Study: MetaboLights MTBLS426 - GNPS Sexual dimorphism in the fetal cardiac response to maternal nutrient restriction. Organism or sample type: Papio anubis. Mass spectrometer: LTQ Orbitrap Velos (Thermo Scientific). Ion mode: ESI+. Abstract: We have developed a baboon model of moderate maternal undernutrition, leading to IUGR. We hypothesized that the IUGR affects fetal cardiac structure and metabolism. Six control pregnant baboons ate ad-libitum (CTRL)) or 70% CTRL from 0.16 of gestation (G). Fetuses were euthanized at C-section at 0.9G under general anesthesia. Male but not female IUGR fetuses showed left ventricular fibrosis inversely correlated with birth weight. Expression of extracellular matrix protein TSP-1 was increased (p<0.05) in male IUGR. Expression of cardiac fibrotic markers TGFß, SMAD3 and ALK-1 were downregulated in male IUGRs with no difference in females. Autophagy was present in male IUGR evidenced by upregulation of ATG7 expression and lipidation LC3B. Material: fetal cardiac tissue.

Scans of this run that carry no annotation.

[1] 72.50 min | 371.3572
244.2259  1.000
260.2445  0.782
274.2434  0.638
288.2882  0.625
245.2216  0.607
289.2837  0.557
258.2215  0.511
216.1541  0.495
204.1531  0.464
259.2177  0.438

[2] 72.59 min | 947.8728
930.1092  1.000
931.0715  0.641
648.8233  0.358
647.8306  0.316
623.8771  0.277
645.9360  0.271
602.7943  0.250
929.2214  0.250
690.9621  0.239
601.7165  0.210

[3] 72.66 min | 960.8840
944.0547  1.000
943.0840  0.882
686.7877  0.819
660.7593  0.754
661.7878  0.568
662.8004  0.523
659.7483  0.511
687.7875  0.448
578.6760  0.429
577.6718  0.398

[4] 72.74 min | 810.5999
184.0097  1.000
750.7173  0.304
751.7065  0.292
537.6182  0.092
752.6939  0.071
551.5909  0.051

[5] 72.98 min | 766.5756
625.6124  1.000
183.9949  0.813
707.6436  0.133
526.4311  0.081
723.6972  0.043

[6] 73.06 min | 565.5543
309.3347  1.000
291.3559  0.554
253.2404  0.504
547.6681  0.351
169.1481  0.274
183.1850  0.252
155.1031  0.249
281.3097  0.217
127.1351  0.164
197.1853  0.158

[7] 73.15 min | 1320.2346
1302.5068  1.000
1194.3453  0.162
1312.7823  0.160
1260.6179  0.115
984.6079  0.110
952.5012  0.103
1303.2938  0.103
1284.3531  0.078
1218.5284  0.075
1234.4583  0.071

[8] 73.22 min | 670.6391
652.6643  1.000
653.7632  0.577
370.3513  0.536
555.6517  0.194
523.8347  0.189
610.6629  0.166
371.4306  0.156
484.3259  0.149
584.6351  0.136
378.3855  0.124

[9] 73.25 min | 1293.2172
1276.5142  1.000
1258.5790  0.437
1275.5739  0.417
862.4993  0.245
1205.6066  0.244
1060.9803  0.234
1234.4480  0.198
1085.0599  0.155
654.5964  0.138
1239.2821  0.133

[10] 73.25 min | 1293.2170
1041.9558  1.000
1233.2908  0.714
745.9247  0.593
1275.8895  0.572
1154.0995  0.496
1063.2372  0.423
1264.3806  0.402
1275.2667  0.398
642.6725  0.380
1245.5691  0.315

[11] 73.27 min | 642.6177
624.6407  1.000
625.6334  0.757
606.6617  0.244
400.3996  0.234
583.5134  0.215
495.6605  0.198
584.6027  0.181
582.6565  0.171
523.6319  0.161
524.5624  0.134

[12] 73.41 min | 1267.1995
1250.3965  1.000
1208.4464  0.394
1153.9568  0.212
1222.1769  0.177
1135.9312  0.143
1223.7787  0.141
986.1429  0.125
703.7626  0.122
1089.0408  0.114
1015.8586  0.107

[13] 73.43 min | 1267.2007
1249.1890  1.000
1250.1011  0.364
1207.3956  0.237
1201.8853  0.208
683.7455  0.206
1261.0654  0.192
833.6079  0.189
1181.1635  0.173
1258.8176  0.154
663.6252  0.153

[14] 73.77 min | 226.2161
208.1749  1.000
209.1169  0.461
166.0867  0.407
72.0874  0.175
141.1208  0.155
167.1343  0.139
184.1659  0.087
194.2109  0.087
156.1911  0.076
139.0004  0.075

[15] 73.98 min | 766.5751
625.6143  1.000
184.0042  0.786
707.6819  0.145
526.3884  0.097

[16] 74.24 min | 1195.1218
1179.3723  1.000
1178.3936  0.488
1142.0844  0.188
785.2788  0.142
969.4588  0.142
1042.2668  0.141
842.7017  0.140
873.0998  0.128
731.5867  0.127
940.1545  0.119

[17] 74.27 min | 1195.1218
1178.3370  1.000
1177.4803  0.840
785.4341  0.442
1160.5339  0.305
599.6566  0.210
841.7150  0.203
841.0364  0.197
1021.9647  0.185
761.7271  0.183
714.0411  0.179

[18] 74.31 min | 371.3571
259.2837  1.000
353.3636  0.737
245.3046  0.570
289.3342  0.566
147.0463  0.524
355.1517  0.469
235.2927  0.457
204.2014  0.408
136.0862  0.377
191.2131  0.369

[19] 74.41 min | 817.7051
183.9827  1.000
799.8282  0.290
758.7064  0.251
184.9779  0.217
186.0045  0.132
774.6695  0.098
676.6483  0.075
757.7499  0.053
800.6879  0.042

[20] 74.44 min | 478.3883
460.3472  1.000
461.3582  0.628
419.3741  0.376
420.3480  0.269
469.2090  0.211
418.3438  0.179
443.4465  0.173
447.8139  0.130
296.2344  0.122
421.3785  0.102

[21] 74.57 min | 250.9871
241.9877  1.000
250.9879  0.547
223.9770  0.189

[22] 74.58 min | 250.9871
233.2176  1.000
215.1779  0.229
123.0446  0.148
137.0655  0.141
209.0398  0.135
223.2346  0.131
175.0932  0.121
187.1678  0.097
207.1017  0.094
189.1862  0.091

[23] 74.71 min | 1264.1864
1247.3424  1.000
1246.4215  0.134
1055.1560  0.059
756.8688  0.059
736.8211  0.046
1165.3174  0.045
825.0658  0.043
599.6737  0.042
1245.6929  0.041
886.9457  0.041

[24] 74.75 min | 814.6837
184.0537  1.000
771.7176  0.332
673.7264  0.329
796.9055  0.217
755.6770  0.176
185.0556  0.118
772.7228  0.108
674.8084  0.094
691.7374  0.059
795.8751  0.051

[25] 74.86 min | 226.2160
208.2164  1.000
166.1709  0.686
209.2188  0.268
180.2312  0.156
198.1915  0.132
184.1870  0.108
152.1312  0.103
138.1621  0.099
137.1038  0.071
121.9359  0.066

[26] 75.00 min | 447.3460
289.1223  1.000
141.0674  0.816
307.1888  0.415
85.0560  0.271
99.0601  0.220
148.9588  0.073

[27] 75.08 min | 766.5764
625.6585  1.000
184.0121  0.672
707.6247  0.187
526.4719  0.078
723.6175  0.049

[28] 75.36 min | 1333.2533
1316.3846  1.000
1315.4364  0.374
1234.2991  0.063
1160.3010  0.061
1314.6444  0.059
818.9794  0.053
886.9523  0.048
1092.3174  0.047
463.5563  0.047
1091.1954  0.045

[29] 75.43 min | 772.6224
184.0115  1.000
631.6812  0.556
729.6105  0.344
730.7084  0.081
649.6785  0.080
504.5094  0.068
755.8123  0.065
754.8401  0.064
629.7362  0.055
185.0306  0.055

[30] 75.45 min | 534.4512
516.6871  1.000
517.5851  0.480
474.5583  0.134
489.8559  0.108
346.9525  0.097
502.4620  0.083
503.5039  0.082
156.1725  0.074
499.4492  0.072
430.9503  0.072

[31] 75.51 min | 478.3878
460.4222  1.000
461.4741  0.764
337.2472  0.257
420.3641  0.236
419.2713  0.204
442.4999  0.174
418.4004  0.166
421.4150  0.133
432.5013  0.118
436.3473  0.112

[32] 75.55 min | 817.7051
184.0303  1.000
758.7270  0.304
799.8466  0.303
185.0013  0.216
676.7429  0.102
774.7187  0.102
186.0318  0.086

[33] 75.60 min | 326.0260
308.2686  1.000
266.1187  0.568
309.3306  0.364
267.0474  0.326
265.3101  0.290
291.3167  0.109
239.9780  0.093
293.3350  0.092
289.2652  0.072
135.0523  0.072

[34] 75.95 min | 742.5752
183.9915  1.000
601.6339  0.844
683.6119  0.101
502.4401  0.061
724.8276  0.049

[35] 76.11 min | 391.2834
148.9548  1.000
279.1246  0.916
166.9467  0.243
113.0667  0.235
261.0911  0.139
373.4101  0.064

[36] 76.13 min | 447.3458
289.2037  1.000
141.0984  0.909
307.2274  0.411
85.0571  0.242
99.0952  0.197
149.0627  0.083

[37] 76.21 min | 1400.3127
1383.4722  1.000
1382.5461  0.196
955.1918  0.070
817.8173  0.065
1381.8640  0.059
735.7712  0.059
1315.2842  0.050
1295.9734  0.048
1191.3242  0.048
751.2308  0.047

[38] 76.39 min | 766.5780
625.6736  1.000
183.9992  0.594
707.6368  0.249
723.6234  0.094
526.4860  0.053

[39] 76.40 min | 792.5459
184.0732  1.000
651.5327  0.325
650.5204  0.113
164.0084  0.060
185.0770  0.047

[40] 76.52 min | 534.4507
516.5219  1.000
517.6291  0.530
475.4492  0.388
474.2112  0.327
476.3427  0.279
439.4128  0.262
498.5939  0.183
525.9498  0.171
363.3153  0.123
518.4997  0.119

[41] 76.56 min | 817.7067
183.9720  1.000
758.6421  0.409
799.8087  0.251
184.9608  0.245
774.6630  0.131
676.7206  0.129
757.7607  0.081
186.0232  0.062
694.6160  0.042

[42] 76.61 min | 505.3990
487.5593  1.000
488.4863  0.433
445.4878  0.238
447.4151  0.201
486.7538  0.171
497.0102  0.144
475.2694  0.113
470.6621  0.108
496.0470  0.096
478.2900  0.089

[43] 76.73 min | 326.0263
265.9706  1.000
267.0562  0.554
308.3394  0.542
309.3570  0.230
251.0487  0.158
268.1624  0.149
239.2325  0.137
199.2536  0.126
281.2803  0.097
240.1856  0.090

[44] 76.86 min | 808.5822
749.6654  1.000
625.6772  0.218
184.0183  0.187
750.6899  0.164
748.7951  0.132
537.6554  0.043

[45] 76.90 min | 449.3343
431.4287  1.000
291.1230  0.560
290.1573  0.471
391.3380  0.319
141.1610  0.279
432.3853  0.249
308.2908  0.239
142.1252  0.225
389.2657  0.222
407.3973  0.196

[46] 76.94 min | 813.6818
184.0314  1.000
795.7945  0.199
771.6807  0.133
673.7219  0.110
753.7805  0.092
754.7224  0.087
755.7554  0.062

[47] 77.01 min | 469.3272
452.4603  1.000
451.4759  0.825
329.2448  0.313
409.3200  0.207
411.2474  0.182
430.4151  0.173
431.0374  0.111
410.1496  0.110
434.4807  0.098
426.2006  0.087

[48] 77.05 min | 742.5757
601.6794  1.000
184.0309  0.958
683.6071  0.157
502.5326  0.068
725.0241  0.055
600.7296  0.046

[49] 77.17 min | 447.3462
289.1381  1.000
141.0741  0.821
307.2472  0.416
85.1000  0.254
99.0481  0.198
149.0810  0.085

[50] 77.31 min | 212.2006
152.1339  1.000
170.0812  0.532
141.1101  0.407
176.2022  0.396
155.1992  0.332
154.1204  0.292
146.8554  0.286
167.9998  0.214
169.1157  0.139
83.0489  0.131

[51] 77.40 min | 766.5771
625.6283  1.000
184.0169  0.481
707.5995  0.332
723.6005  0.094
526.3725  0.058

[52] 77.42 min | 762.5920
184.0279  1.000
185.0250  0.185
719.6480  0.111
621.6382  0.106
378.3433  0.080
186.0901  0.069
744.7882  0.059

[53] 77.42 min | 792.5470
184.0733  1.000
651.5329  0.286
650.5202  0.128
164.0084  0.079
120.9662  0.050

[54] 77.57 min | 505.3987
487.5654  1.000
445.1756  0.402
497.2120  0.356
447.2175  0.350
488.4632  0.214
496.4495  0.158
379.3370  0.093
473.3660  0.093
403.4644  0.073
407.3098  0.065

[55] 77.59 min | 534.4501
516.5626  1.000
517.3929  0.566
476.3976  0.358
525.6282  0.173
474.4134  0.163
499.4735  0.141
496.5003  0.135
375.4289  0.117
441.8026  0.091
473.5233  0.090

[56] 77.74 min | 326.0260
266.9896  1.000
224.9790  0.774
266.0057  0.370
223.9780  0.114
222.9939  0.052

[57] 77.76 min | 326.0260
266.0327  1.000
308.3174  0.863
267.0675  0.745
307.2711  0.282
309.2670  0.208
268.2362  0.193
291.3612  0.150
284.1618  0.097
237.2545  0.096
283.1800  0.093

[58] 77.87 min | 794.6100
653.7427  1.000
184.0415  0.266
735.7381  0.140
652.7866  0.047

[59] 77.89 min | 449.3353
431.3990  1.000
291.2574  0.541
391.2997  0.511
142.1618  0.434
141.1755  0.377
432.4033  0.274
290.2737  0.177
389.3778  0.163
289.3604  0.160
309.3315  0.121

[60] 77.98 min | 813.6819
183.9880  1.000
813.6868  0.248
795.7820  0.202
754.6788  0.136
771.6300  0.111
673.6523  0.110
753.5717  0.105

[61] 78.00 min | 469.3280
452.5269  1.000
329.3144  0.453
451.3530  0.445
409.2704  0.393
430.6730  0.309
460.5432  0.252
411.3502  0.121
330.3524  0.093
433.4143  0.082
424.4992  0.070

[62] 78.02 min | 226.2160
208.2168  1.000
166.1083  0.838
180.1171  0.201
209.0551  0.179
185.1351  0.119
155.2030  0.116
100.1305  0.110
182.1264  0.108
181.0526  0.102
156.0466  0.085

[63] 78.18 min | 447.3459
289.1546  1.000
141.0877  0.873
307.2308  0.372
99.0688  0.212
148.9613  0.075

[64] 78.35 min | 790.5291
649.6653  1.000
747.6217  0.773
184.0146  0.323
731.6379  0.110
730.6486  0.065
667.6706  0.053
184.9686  0.044

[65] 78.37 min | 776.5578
392.3795  1.000
385.3494  0.311
758.7449  0.177
733.6727  0.149
652.8043  0.134
635.7891  0.099
184.0499  0.088
732.7162  0.063
390.3736  0.059

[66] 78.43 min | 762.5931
184.0328  1.000
185.0062  0.179
621.7151  0.146
719.6839  0.123
378.3854  0.111
186.0536  0.072
744.8444  0.063
745.8555  0.051

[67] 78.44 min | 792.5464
184.0732  1.000
651.5318  0.323
650.5203  0.165
164.0083  0.110
120.9660  0.061
185.0771  0.049
341.3050  0.041
146.9818  0.040
628.5377  0.040

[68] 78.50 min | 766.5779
625.6256  1.000
184.0233  0.398
707.6563  0.346
723.6319  0.127
526.4424  0.056

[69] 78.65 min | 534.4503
517.5837  1.000
474.1668  0.692
516.6010  0.684
476.4106  0.638
525.2076  0.445
458.5157  0.293
475.3306  0.265
504.3178  0.201
471.3625  0.187
183.1990  0.174

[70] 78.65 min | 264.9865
222.9768  1.000
223.9781  0.710
264.9867  0.703
224.9789  0.288
221.9928  0.077
207.0029  0.042

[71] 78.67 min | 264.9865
247.2194  1.000
132.1184  0.286
181.1533  0.167
229.2831  0.165
151.0482  0.152
205.2033  0.148
248.1360  0.125
149.0671  0.123
134.1590  0.100
207.1998  0.095

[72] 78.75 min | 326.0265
266.0375  1.000
308.3111  0.922
267.1186  0.395
309.3388  0.225
265.2693  0.196
268.0667  0.156
279.2727  0.111
284.3108  0.097
307.3407  0.095
242.1273  0.094

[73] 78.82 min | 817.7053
183.9886  1.000
758.6378  0.542
799.8557  0.301
184.9963  0.283
774.6687  0.196
817.7169  0.165
676.7216  0.148
186.0191  0.103
694.6545  0.090
757.6185  0.090

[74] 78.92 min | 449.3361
431.4454  1.000
291.2765  0.443
290.1547  0.358
391.1993  0.293
142.1839  0.280
432.3014  0.240
420.2176  0.193
309.1862  0.175
289.1903  0.172
419.2064  0.152

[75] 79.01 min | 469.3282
329.2563  1.000
451.4834  0.762
452.5306  0.560
409.3883  0.525
439.6563  0.514
411.3213  0.193
410.3640  0.137
440.4441  0.126
427.7414  0.120
330.3362  0.108

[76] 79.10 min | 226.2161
208.1327  1.000
166.1461  0.407
86.0458  0.366
209.2123  0.290
167.1153  0.187
205.8604  0.140
184.9839  0.101
123.1288  0.080
150.1291  0.065
180.0273  0.065

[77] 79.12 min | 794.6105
653.7026  1.000
183.9945  0.254
735.6970  0.226
523.6144  0.042

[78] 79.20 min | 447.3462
289.1707  1.000
141.0712  0.947
307.2112  0.408
85.0550  0.310
99.0473  0.207
148.9798  0.074
429.4915  0.056

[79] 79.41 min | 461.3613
289.1753  1.000
141.0720  0.960
303.2104  0.680
443.5190  0.502
403.2646  0.484
155.0915  0.482
99.0597  0.449
444.3568  0.242
321.2791  0.238
307.3221  0.202

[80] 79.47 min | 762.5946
184.0531  1.000
185.0342  0.173
719.7090  0.141
621.6195  0.132
186.0323  0.079
744.7917  0.068

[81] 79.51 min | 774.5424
731.6356  1.000
183.9884  0.253
633.6608  0.217
390.3547  0.173
651.6578  0.081
414.3498  0.069
385.3429  0.058
650.7218  0.044
756.8549  0.043

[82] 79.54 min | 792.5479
184.0732  1.000
651.5322  0.332
650.5203  0.151
164.0082  0.095
120.9660  0.054
185.0769  0.053

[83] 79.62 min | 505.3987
487.4529  1.000
497.3345  0.378
488.3915  0.362
447.3477  0.347
364.4195  0.276
445.4566  0.210
443.4816  0.154
446.4180  0.125
459.5239  0.111
469.5435  0.095

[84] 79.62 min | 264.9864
222.9768  1.000
264.9867  0.746
223.9781  0.702
224.9789  0.272
221.9926  0.082
207.0032  0.044

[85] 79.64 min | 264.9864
247.2362  1.000
219.2043  0.134
109.0768  0.116
181.1213  0.097
135.1712  0.088
149.0810  0.083
248.1252  0.069
139.1645  0.056
167.1405  0.056
179.1725  0.045

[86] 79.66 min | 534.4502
516.5029  1.000
517.4579  0.489
474.2918  0.371
476.2061  0.183
475.2329  0.177
525.6603  0.161
498.4081  0.153
445.4336  0.152
518.1456  0.145
499.4791  0.133

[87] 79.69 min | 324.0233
264.9868  1.000
264.0030  0.440
222.9765  0.184

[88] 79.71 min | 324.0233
306.3228  1.000
265.1054  0.290
264.2201  0.216
307.3412  0.161
249.2705  0.134
223.2201  0.128
277.2164  0.094
282.2655  0.093
288.2539  0.086
266.1997  0.081

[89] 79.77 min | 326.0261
266.0907  1.000
308.3682  0.721
267.2417  0.416
309.3143  0.274
307.3703  0.243
284.3141  0.160
123.0784  0.103
95.0414  0.084
268.1306  0.082
241.1190  0.077

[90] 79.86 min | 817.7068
183.9935  1.000
758.6565  0.579
799.9249  0.359
184.9548  0.269
676.6535  0.169
774.5847  0.146
757.7554  0.112
185.9901  0.107
694.6332  0.072
775.6366  0.054

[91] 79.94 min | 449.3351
431.4526  1.000
291.1965  0.535
290.0456  0.472
142.1243  0.434
391.3301  0.397
141.1740  0.375
389.3015  0.308
86.0374  0.117
309.3191  0.113
390.2763  0.111

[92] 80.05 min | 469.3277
329.2779  1.000
452.5380  0.799
451.3766  0.651
409.1994  0.598
411.2678  0.223
430.4843  0.193
171.0340  0.135
330.3403  0.128
448.1902  0.106
423.2200  0.104

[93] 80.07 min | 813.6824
184.0059  1.000
795.9202  0.200
771.6306  0.177
754.6238  0.134
673.6626  0.123
753.6759  0.109
755.6940  0.063
770.7541  0.048
528.4164  0.043

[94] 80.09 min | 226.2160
166.1012  1.000
208.1374  0.784
86.1221  0.593
167.1991  0.550
180.8076  0.451
190.2400  0.336
142.1530  0.172
184.9142  0.162
156.0531  0.118
128.1298  0.113

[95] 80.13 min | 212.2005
194.2129  1.000
152.1048  0.799
86.0143  0.262
148.0762  0.254
184.1957  0.203
170.1961  0.154
126.1652  0.151
154.1195  0.138
153.1989  0.137
123.1373  0.129

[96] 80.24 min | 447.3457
289.1372  1.000
141.0815  0.857
307.1973  0.394
85.0334  0.233
99.1197  0.172
148.9637  0.090
429.4288  0.049

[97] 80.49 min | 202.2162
142.0558  1.000
146.1523  0.124
184.1891  0.117
160.1168  0.104
161.1607  0.060

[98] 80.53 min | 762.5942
184.0027  1.000
184.9813  0.155
719.5082  0.142
621.6627  0.110
378.4079  0.071
185.9985  0.066
744.8388  0.064
703.6708  0.043
638.7765  0.040

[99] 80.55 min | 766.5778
625.6456  1.000
707.6813  0.524
184.0365  0.422
723.6997  0.113
749.6814  0.047
526.5303  0.045

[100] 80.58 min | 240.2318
222.2295  1.000
181.0861  0.910
181.9471  0.896
223.2092  0.583
180.1215  0.431
100.1320  0.299
86.1088  0.227
152.1625  0.211
169.1871  0.200
212.2198  0.196
